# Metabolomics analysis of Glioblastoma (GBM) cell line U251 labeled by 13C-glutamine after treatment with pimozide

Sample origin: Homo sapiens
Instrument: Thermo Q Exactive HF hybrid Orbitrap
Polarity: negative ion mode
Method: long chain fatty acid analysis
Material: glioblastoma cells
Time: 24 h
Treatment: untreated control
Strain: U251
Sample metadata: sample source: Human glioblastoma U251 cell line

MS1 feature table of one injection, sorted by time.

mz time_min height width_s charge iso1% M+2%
519.746 10.45 4.8e5 2 2 53 -
497.271 10.45 4.1e5 4 - - -
527.252 10.46 1.4e5 2 2 57 -
591.341 10.46 8.1e4 2 - - -
578.302 10.46 7.8e4 3 1 46 -
246.150 10.46 2.5e5 3 1 17 -
371.190 10.46 1.5e5 5 - - -
311.223 10.47 1.0e5 11 - - -
607.288 10.47 1.7e5 3 - - -
567.352 10.47 1.5e5 3 1 21 -
684.264 10.47 7.9e4 2 1 48 -
531.746 10.48 1.1e5 2 2 63 -
566.349 10.48 5.2e5 3 - - -
518.323 10.48 1.3e5 3 - - -
507.344 10.48 1.0e5 3 1 32 -
322.178 10.48 9.5e4 4 - - -
321.174 10.49 5.3e5 4 - - -
493.328 10.49 8.4e4 3 - - -
572.293 10.50 3.6e5 3 1 32 -
596.404 10.50 2.2e5 3 - - -
597.098 10.51 1.2e5 11 - - -
449.152 10.51 9.0e4 3 - - -
518.406 10.51 1.7e5 3 - - -
504.391 10.51 2.6e5 3 1 33 -
381.149 10.51 2.4e5 4 1 24 30
476.279 10.51 1.4e5 5 - - -
275.167 10.52 4.4e5 7 - - -
452.279 10.52 2.3e5 3 - - -
330.158 10.52 1.8e5 3 - - -
313.163 10.52 1.1e5 8 - - -
548.417 10.52 2.4e5 3 1 34 -
562.433 10.52 1.7e5 3 1 35 -
423.297 10.52 1.5e5 3 1 27 -
197.155 10.52 1.4e5 4 - - -
337.238 10.52 1.2e5 4 - - -
300.227 10.52 8.1e4 3 - - -
437.312 10.53 1.5e5 3 1 25 -
441.370 10.53 8.2e4 3 - - -
299.223 10.53 4.0e5 3 - - -
317.089 10.54 1.8e5 7 - - -
